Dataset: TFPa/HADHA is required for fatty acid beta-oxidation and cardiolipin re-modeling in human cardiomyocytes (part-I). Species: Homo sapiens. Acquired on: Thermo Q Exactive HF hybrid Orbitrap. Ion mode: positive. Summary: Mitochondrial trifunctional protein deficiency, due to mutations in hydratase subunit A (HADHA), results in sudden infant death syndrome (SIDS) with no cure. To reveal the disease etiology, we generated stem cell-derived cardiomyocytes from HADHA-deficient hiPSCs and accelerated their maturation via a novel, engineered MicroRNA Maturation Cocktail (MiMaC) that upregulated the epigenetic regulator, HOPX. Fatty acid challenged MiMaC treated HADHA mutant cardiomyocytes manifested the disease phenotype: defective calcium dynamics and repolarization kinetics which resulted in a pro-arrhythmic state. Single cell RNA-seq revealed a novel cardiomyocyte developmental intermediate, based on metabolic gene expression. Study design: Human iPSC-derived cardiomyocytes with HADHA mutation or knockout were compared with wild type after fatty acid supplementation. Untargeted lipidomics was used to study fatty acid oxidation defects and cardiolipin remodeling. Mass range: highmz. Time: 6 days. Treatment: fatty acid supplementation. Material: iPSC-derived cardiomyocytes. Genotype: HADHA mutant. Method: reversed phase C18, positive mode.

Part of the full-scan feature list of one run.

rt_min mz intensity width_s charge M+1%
10.73 1321.2391 1.3e5 3 - -
10.73 1740.7947 1.3e5 4 1 121
10.73 1294.2194 1.3e5 4 1 57
10.73 1714.7143 1.2e5 4 - -
10.73 1808.5150 1.2e5 3 - -
10.73 1859.4354 9.6e4 3 1 61
10.73 1714.7723 9.2e4 4 1 142
10.73 1838.6141 9.1e4 4 - -
10.73 1736.8415 7.9e4 3 - -
10.73 1804.5430 7.8e4 4 - -
10.73 1887.4655 7.4e4 4 - -
10.73 1469.0182 7.1e4 4 - -
10.73 1710.8191 6.9e4 3 - -
10.73 1882.4519 6.9e4 5 1 131
10.73 1810.5127 6.7e4 3 - -
10.73 1856.4339 6.5e4 2 - -
10.73 1471.0303 5.5e4 6 - -
10.73 1836.5301 5.0e4 2 - -
10.73 1942.4158 4.6e4 5 - -
10.73 1450.9785 4.0e4 5 - -
10.73 1864.6288 4.6e4 3 - -
10.74 1741.6586 1.2e5 3 - -
10.74 1826.5021 3.5e5 4 - -
10.74 1320.2373 2.9e5 4 - -
10.74 1533.3582 1.8e5 6 1 55
10.74 1852.5214 1.7e5 5 - -
10.74 1809.5248 1.4e5 6 1 67
10.74 1828.5048 1.3e5 5 1 57
10.74 1767.8190 9.2e4 4 - -
10.74 1854.5231 8.1e4 4 - -
10.74 1857.4401 7.8e4 2 - -
10.74 1834.5325 7.6e4 5 1 74
10.74 1917.3965 5.8e4 1 - -
10.74 1322.2416 5.0e4 3 - -
10.74 1941.4151 4.3e4 5 - -
10.74 1804.5226 4.2e4 1 - -
10.74 1368.4158 3.7e4 1 - -
10.74 1540.2508 3.4e4 1 - -
10.74 1725.5494 3.3e4 4 - -
10.75 1293.2161 1.4e5 4 - -
10.75 1733.4902 4.2e4 1 - -
10.75 1324.1862 6.5e4 6 - -
10.75 1365.4185 4.4e4 1 1 77
10.75 1326.1920 3.4e4 3 - -
10.76 1298.1714 3.5e4 3 1 97
10.77 1893.4832 3.6e4 2 1 56
10.77 1499.4112 2.0e5 4 1 119
10.77 1853.5183 1.2e5 5 - -
10.77 1850.5122 1.1e5 6 1 172
10.77 1791.6065 1.0e5 3 - -
10.77 1503.4077 1.0e5 4 1 53
10.77 1885.4563 8.2e4 3 1 76
10.77 1835.5406 7.4e4 2 - -
10.77 1772.5661 4.4e4 3 - -
10.77 1967.4262 4.3e4 3 - -
10.77 1913.4774 3.6e4 3 - -
10.77 1785.5128 3.6e4 4 - -
10.78 1498.4099 1.4e5 4 - -
10.78 1558.3691 7.9e4 4 1 105
10.78 1877.5351 5.9e4 3 1 98
10.78 1943.4181 5.3e4 2 - -
10.78 1908.4733 4.6e4 3 1 138
10.78 1968.4317 4.4e4 5 - -
10.78 1814.6190 3.0e5 3 1 69
10.78 1501.4095 1.9e5 4 1 83
10.79 1836.5463 3.9e4 3 - -
10.79 1936.4922 4.0e4 3 1 81
10.79 1876.5289 3.9e4 3 - -
10.79 1791.5337 3.9e4 2 - -
10.80 1774.5499 8.9e4 4 1 101
10.80 1299.0538 7.2e4 5 1 52
10.80 1272.0351 6.2e4 6 1 106
10.80 1969.4347 4.5e4 4 - -
10.80 1895.6086 7.5e4 7 - -
10.80 1801.5694 6.7e4 3 - -
10.80 1748.5329 6.2e4 4 1 125
10.80 1722.5145 4.6e4 5 1 121
10.82 1298.0499 8.1e4 5 - -
10.82 1800.5655 5.2e4 3 - -
10.82 1728.5267 3.5e4 4 1 126
10.82 1754.5384 5.6e4 5 1 99
10.82 1584.3878 3.6e4 4 1 94
10.85 1699.5186 5.2e4 4 - -
10.85 1780.5519 4.6e4 4 - -
10.87 1698.5151 4.3e4 5 - -
10.87 1840.6381 2.2e5 4 1 62
10.87 1725.5348 8.4e4 6 1 61
10.87 1733.5577 5.8e4 4 1 122
10.87 1868.6473 3.9e4 2 - -
10.87 1903.5494 3.5e4 4 1 86
10.87 1700.5229 3.3e4 5 1 44
10.89 1813.6141 3.3e5 4 - -
10.89 1839.6348 1.8e5 4 - -
10.89 1759.5740 1.7e5 3 1 113
10.89 1865.6508 1.5e5 3 1 128
10.89 1752.5554 8.6e4 5 - -
10.89 1724.5313 7.7e4 6 - -
10.89 1842.6442 5.5e4 4 1 23
10.89 1891.6675 5.0e4 4 1 158
10.89 1780.6370 3.8e4 2 1 135
10.90 1727.5963 9.7e4 4 - -
10.91 1753.5592 3.5e4 5 - -
10.92 1896.6203 3.4e5 5 1 133
10.92 1811.6057 2.8e5 4 1 117
10.92 1750.5487 1.0e5 6 1 118
10.92 1833.5931 9.5e4 5 - -
10.92 1726.5892 8.3e4 3 - -
10.92 1780.5454 7.0e4 3 1 108
10.92 1776.5643 1.1e5 5 1 120
10.92 1806.5644 8.7e4 5 1 120
10.92 1802.5793 6.9e4 5 1 114
10.92 1265.0648 3.7e4 4 1 75
10.92 1691.5486 3.3e4 3 1 118
10.93 1922.6377 7.0e4 6 1 144
10.93 1832.5893 6.9e4 5 - -
10.93 1834.5975 5.6e4 5 1 44
10.93 1804.5879 5.1e4 4 1 45
10.93 1350.0830 3.8e4 6 - -
10.98 1301.1963 5.1e4 4 - -
10.99 1324.0690 5.3e4 6 1 95
10.99 1300.1925 5.1e4 4 - -
11.02 1573.4331 9.7e4 4 1 124
11.02 1572.4322 6.3e4 5 - -
11.07 1847.6042 2.3e5 3 - -
11.07 1820.5859 2.2e5 3 1 131
11.07 1794.5709 1.9e5 2 1 130
11.07 1873.6219 1.8e5 3 - -
11.07 1899.6402 1.0e5 3 - -
11.07 1769.5546 9.9e4 2 - -
11.07 1248.0336 5.5e4 2 1 89
11.07 1804.6001 5.0e4 2 - -
11.07 1925.6583 4.4e4 3 1 72
11.07 1836.6086 3.7e4 4 1 49
11.07 1782.5723 3.7e4 3 1 102
11.07 1274.0497 1.1e5 7 1 91
11.09 1692.5231 3.1e5 4 1 121
11.09 1816.6332 7.2e4 3 - -
11.09 1790.6250 6.7e4 2 - -
11.09 1808.5884 5.9e4 3 1 123
11.09 1842.6546 5.3e4 3 - -
11.09 1776.5837 5.2e4 4 1 77
11.09 1946.4477 5.1e4 5 1 90
11.09 1834.6018 5.1e4 3 1 123
11.09 1806.6076 3.5e4 3 1 44
11.09 1687.5689 1.6e5 4 1 130
11.09 1760.5305 9.0e4 5 1 127
11.09 1974.4654 4.4e4 2 - -
11.09 1868.6657 3.6e4 3 - -
11.09 1736.5146 3.3e4 4 1 38
11.09 1944.4315 3.3e4 2 - -
11.10 1889.4888 6.9e4 5 - -
11.10 1860.4653 3.4e4 4 1 132
11.10 1820.6455 1.8e5 1 - -
11.10 1795.6328 1.6e5 1 - -
11.10 1689.5760 1.2e5 4 1 37
11.10 1802.4952 1.1e5 3 1 145
11.10 1812.5559 1.0e5 6 - -
11.10 1797.8092 7.9e4 2 - -
11.10 1915.5059 7.5e4 6 - -
11.10 1746.7734 6.1e4 1 - -
11.10 1863.4679 5.2e4 4 - -
11.10 1744.8276 4.8e4 3 1 127
11.10 1945.4429 4.7e4 5 - -
11.10 1734.5096 4.2e4 4 1 112
11.10 1940.5235 4.1e4 6 - -
11.10 1469.0140 3.6e4 4 - -
11.10 1917.5140 3.6e4 4 - -
11.10 1975.4627 3.5e4 2 1 55
11.10 1919.4283 3.3e4 2 - -
11.11 1856.5483 1.9e5 4 1 71
11.11 1717.6056 9.4e4 4 - -
11.11 1838.5683 6.8e4 6 - -
11.12 1828.5229 1.7e5 4 1 125
11.12 1914.5059 9.2e4 5 - -
11.12 1771.8507 7.8e4 2 - -
11.12 1762.5327 6.6e4 5 - -
11.12 1805.4843 6.1e4 1 - -
11.12 1886.4810 5.8e4 5 1 145
11.12 1880.5638 6.1e4 4 1 171
11.12 1916.5075 4.7e4 5 - -
11.12 1796.8690 4.1e4 4 1 136
11.12 1941.5232 3.3e4 6 1 116
11.13 1843.6614 1.6e5 5 1 118
11.13 1854.5438 1.5e5 4 1 128
11.13 1813.5604 1.4e5 5 1 70
11.13 1786.5416 1.3e5 5 1 121
11.13 1839.5715 9.7e4 4 1 63
11.13 1912.5030 5.7e4 5 - -
11.13 1723.5614 5.5e4 5 - -
11.13 1907.5783 4.1e4 3 - -
11.13 1451.9902 4.0e4 2 1 73
11.13 1864.5750 3.5e4 2 1 132
11.13 1890.4873 5.7e4 4 1 54
11.13 1972.4614 5.2e4 6 1 79
11.13 1862.4719 4.9e4 4 - -
11.13 1870.6803 4.3e4 5 - -
11.13 1948.4437 3.9e4 5 - -
11.14 1913.5071 7.3e4 6 - -
11.14 1675.5176 5.1e4 4 - -
11.16 1726.5452 2.1e5 3 1 111
